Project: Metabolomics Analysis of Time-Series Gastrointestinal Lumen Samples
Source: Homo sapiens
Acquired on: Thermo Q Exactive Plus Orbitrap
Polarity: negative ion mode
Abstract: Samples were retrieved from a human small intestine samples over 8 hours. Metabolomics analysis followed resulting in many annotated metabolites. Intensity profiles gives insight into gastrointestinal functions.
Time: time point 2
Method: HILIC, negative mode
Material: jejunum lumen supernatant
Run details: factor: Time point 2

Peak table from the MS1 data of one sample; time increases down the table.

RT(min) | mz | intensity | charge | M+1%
3.95 | 94.923 | 1.6e5 | - | -
3.95 | 61.987 | 4.8e5 | - | -
3.95 | 160.934 | 2.4e5 | - | -
3.96 | 61.987 | 4.8e5 | - | -
3.96 | 112.984 | 5.0e5 | - | -
3.96 | 89.023 | 4.0e5 | - | -
3.97 | 132.866 | 4.1e5 | - | -
3.97 | 94.923 | 1.6e5 | - | -
3.97 | 101.932 | 3.7e5 | - | -
3.97 | 134.893 | 1.6e5 | - | -
3.98 | 140.984 | 1.2e5 | - | -
3.98 | 102.955 | 8.9e4 | - | -
3.99 | 89.023 | 3.8e5 | - | -
3.99 | 89.004 | 5.5e4 | - | -
3.99 | 116.919 | 2.1e5 | 1 | 8
4.00 | 134.893 | 1.9e5 | - | -
4.00 | 112.984 | 4.9e5 | 1 | 3
4.00 | 89.023 | 3.8e5 | - | -
4.00 | 113.925 | 9.8e4 | - | -
4.00 | 98.938 | 1.5e5 | - | -
4.00 | 119.945 | 9.5e4 | - | -
4.02 | 117.018 | 2.1e5 | - | -
4.02 | 140.984 | 9.7e4 | - | -
4.02 | 61.987 | 4.7e5 | - | -
4.04 | 85.003 | 7.7e4 | - | -
4.04 | 140.984 | 9.8e4 | - | -
4.05 | 112.984 | 5.1e5 | - | -
4.05 | 134.893 | 1.7e5 | - | -
4.05 | 122.023 | 1.1e5 | 1 | 8
4.05 | 117.917 | 5.8e4 | - | -
4.05 | 312.171 | 5.3e4 | - | -
4.05 | 94.923 | 1.6e5 | - | -
4.05 | 297.152 | 9.8e4 | - | -
4.05 | 119.945 | 9.0e4 | - | -
4.05 | 113.925 | 8.8e4 | - | -
4.06 | 112.984 | 4.9e5 | - | -
4.07 | 89.023 | 4.3e5 | - | -
4.09 | 99.007 | 1.5e5 | - | -
4.10 | 61.987 | 4.8e5 | - | -
4.10 | 176.973 | 6.5e4 | - | -
4.10 | 235.917 | 6.5e4 | - | -
4.10 | 132.866 | 4.1e5 | - | -
4.10 | 101.932 | 3.7e5 | - | -
4.10 | 216.943 | 7.6e4 | - | -
4.11 | 85.003 | 6.9e4 | - | -
4.11 | 185.005 | 6.4e4 | - | -
4.11 | 257.946 | 7.5e4 | 1 | 16
4.11 | 73.028 | 2.6e5 | - | -
4.11 | 99.007 | 1.8e5 | 1 | 6
4.11 | 174.976 | 1.6e5 | 1 | 3
4.11 | 134.893 | 1.6e5 | - | -
4.11 | 257.027 | 7.2e4 | - | -
4.11 | 334.085 | 5.6e4 | - | -
4.11 | 201.995 | 5.3e4 | - | -
4.12 | 118.021 | 2.1e5 | - | -
4.13 | 112.984 | 5.1e5 | - | -
4.13 | 132.866 | 4.0e5 | - | -
4.13 | 333.081 | 3.6e5 | - | -
4.13 | 323.053 | 2.4e5 | - | -
4.13 | 325.049 | 8.2e4 | - | -
4.13 | 100.959 | 6.4e4 | - | -
4.14 | 61.987 | 4.8e5 | - | -
4.14 | 89.023 | 3.6e5 | - | -
4.16 | 171.040 | 3.6e5 | 1 | 7
4.17 | 94.923 | 1.5e5 | - | -
4.17 | 238.082 | 6.5e4 | - | -
4.17 | 92.926 | 2.1e5 | - | -
4.18 | 141.029 | 1.1e5 | - | -
4.18 | 135.009 | 6.3e4 | - | -
4.18 | 134.893 | 1.3e5 | - | -
4.18 | 102.955 | 8.1e4 | - | -
4.19 | 92.926 | 2.0e5 | - | -
4.20 | 160.934 | 2.5e5 | - | -
4.20 | 94.923 | 1.4e5 | - | -
4.20 | 89.023 | 4.2e5 | - | -
4.21 | 116.919 | 2.0e5 | - | -
4.21 | 112.984 | 4.5e5 | - | -
4.22 | 92.926 | 2.0e5 | - | -
4.22 | 89.023 | 3.5e5 | - | -
4.22 | 84.007 | 1.5e5 | - | -
4.22 | 102.955 | 8.3e4 | - | -
4.23 | 101.932 | 3.1e5 | - | -
4.23 | 119.945 | 9.6e4 | - | -
4.23 | 84.008 | 1.5e5 | - | -
4.23 | 94.923 | 1.4e5 | - | -
4.24 | 89.023 | 3.9e5 | - | -
4.24 | 112.984 | 4.6e5 | - | -
4.24 | 92.926 | 2.2e5 | - | -
4.25 | 102.955 | 9.2e4 | - | -
4.25 | 173.008 | 7.9e4 | - | -
4.25 | 129.935 | 6.0e4 | - | -
4.26 | 85.003 | 9.3e4 | - | -
4.28 | 75.007 | 8.8e4 | - | -
4.29 | 98.938 | 1.2e5 | - | -
4.29 | 89.004 | 7.0e4 | - | -
4.29 | 116.919 | 1.6e5 | - | -
4.29 | 119.945 | 1.0e5 | - | -
4.31 | 160.934 | 2.7e5 | - | -
4.33 | 98.938 | 1.1e5 | - | -
4.33 | 94.923 | 1.3e5 | - | -
4.33 | 99.924 | 1.1e5 | - | -
4.34 | 177.039 | 1.2e5 | - | -
4.36 | 213.016 | 9.4e4 | 1 | 9
4.36 | 162.837 | 2.3e5 | - | -
4.36 | 116.919 | 1.4e5 | - | -
4.37 | 102.955 | 8.3e4 | - | -
4.37 | 112.984 | 4.9e5 | - | -
4.37 | 119.945 | 9.8e4 | - | -
4.37 | 248.921 | 8.1e4 | - | -
4.38 | 89.023 | 4.5e5 | - | -
4.38 | 325.050 | 7.7e4 | - | -
4.39 | 98.938 | 1.1e5 | - | -
4.39 | 146.964 | 5.5e4 | - | -
4.39 | 112.984 | 4.8e5 | 1 | 3
4.39 | 89.023 | 4.8e5 | - | -
4.40 | 116.919 | 1.4e5 | - | -
4.40 | 119.945 | 9.9e4 | - | -
4.40 | 134.893 | 1.1e5 | - | -
4.41 | 160.934 | 2.5e5 | - | -
4.41 | 197.806 | 2.2e5 | - | -
4.41 | 195.809 | 1.8e5 | - | -
4.41 | 289.092 | 1.2e5 | 1 | 14
4.41 | 335.097 | 1.1e5 | - | -
4.41 | 199.804 | 1.1e5 | - | -
4.41 | 102.955 | 8.8e4 | - | -
4.41 | 92.926 | 2.0e5 | - | -
4.41 | 325.068 | 1.3e5 | - | -
4.41 | 94.923 | 1.3e5 | - | -
4.41 | 140.984 | 1.3e5 | - | -
4.41 | 334.085 | 6.7e4 | - | -
4.42 | 162.837 | 2.5e5 | - | -
4.42 | 98.905 | 6.8e4 | - | -
4.43 | 84.007 | 1.4e5 | - | -
4.44 | 89.023 | 4.8e5 | - | -
4.44 | 112.984 | 4.7e5 | - | -
4.44 | 102.955 | 8.3e4 | - | -
4.44 | 65.013 | 3.1e5 | - | -
4.44 | 94.923 | 1.3e5 | - | -
4.44 | 85.003 | 9.0e4 | - | -
4.44 | 333.081 | 4.2e5 | - | -
4.44 | 323.053 | 2.2e5 | - | -
4.44 | 255.821 | 2.1e5 | - | -
4.45 | 257.818 | 2.0e5 | - | -
4.45 | 162.837 | 2.7e5 | 1 | 6
4.45 | 135.009 | 7.3e4 | - | -
4.46 | 92.926 | 1.7e5 | - | -
4.46 | 259.815 | 7.7e4 | - | -
4.46 | 134.863 | 4.2e5 | - | -
4.46 | 160.934 | 2.5e5 | - | -
4.46 | 94.923 | 1.2e5 | - | -
4.46 | 119.945 | 9.8e4 | - | -
4.46 | 187.859 | 8.0e4 | - | -
4.46 | 89.023 | 4.7e5 | - | -
4.47 | 112.984 | 4.7e5 | - | -
4.47 | 116.919 | 1.2e5 | - | -
4.47 | 98.905 | 7.5e4 | - | -
4.47 | 162.929 | 5.2e4 | - | -
4.47 | 162.837 | 2.8e5 | - | -
4.47 | 136.861 | 1.7e5 | - | -
4.47 | 164.834 | 7.7e4 | - | -
4.47 | 153.014 | 5.4e4 | - | -
4.48 | 84.007 | 1.0e5 | - | -
4.48 | 192.927 | 5.6e4 | - | -
4.49 | 80.915 | 4.0e5 | - | -
4.49 | 78.917 | 3.8e5 | - | -
4.49 | 195.051 | 2.0e5 | 1 | 8
4.49 | 226.995 | 1.2e5 | - | -
4.50 | 112.984 | 4.6e5 | - | -
4.50 | 213.783 | 2.9e5 | - | -
4.50 | 215.780 | 2.0e5 | - | -
4.50 | 211.785 | 1.4e5 | - | -
4.50 | 217.778 | 5.9e4 | - | -
4.50 | 178.814 | 4.0e5 | - | -
4.50 | 176.816 | 2.5e5 | - | -
4.50 | 180.811 | 1.8e5 | - | -
4.51 | 257.732 | 4.0e5 | - | -
4.51 | 259.730 | 3.4e5 | - | -
4.51 | 206.788 | 1.9e5 | - | -
4.51 | 255.735 | 1.5e5 | - | -
4.51 | 138.874 | 1.5e5 | - | -
4.51 | 241.757 | 1.4e5 | - | -
4.51 | 204.790 | 1.3e5 | - | -
4.51 | 261.728 | 1.2e5 | - | -
4.51 | 136.876 | 1.2e5 | - | -
4.51 | 163.895 | 1.1e5 | - | -
4.51 | 165.893 | 9.0e4 | - | -
4.51 | 243.754 | 8.9e4 | - | -
4.51 | 208.785 | 7.9e4 | - | -
4.51 | 239.759 | 7.6e4 | - | -
4.52 | 301.769 | 1.8e5 | - | -
4.52 | 116.024 | 1.2e5 | - | -
4.52 | 299.771 | 1.1e5 | - | -
4.53 | 250.738 | 3.1e5 | - | -
4.53 | 252.735 | 2.1e5 | - | -
4.53 | 248.740 | 1.7e5 | - | -
4.53 | 199.814 | 9.7e4 | - | -
4.53 | 303.766 | 7.9e4 | - | -
4.53 | 283.709 | 6.3e4 | - | -
4.53 | 254.733 | 5.8e4 | - | -
4.53 | 345.717 | 2.6e5 | 1 | 11
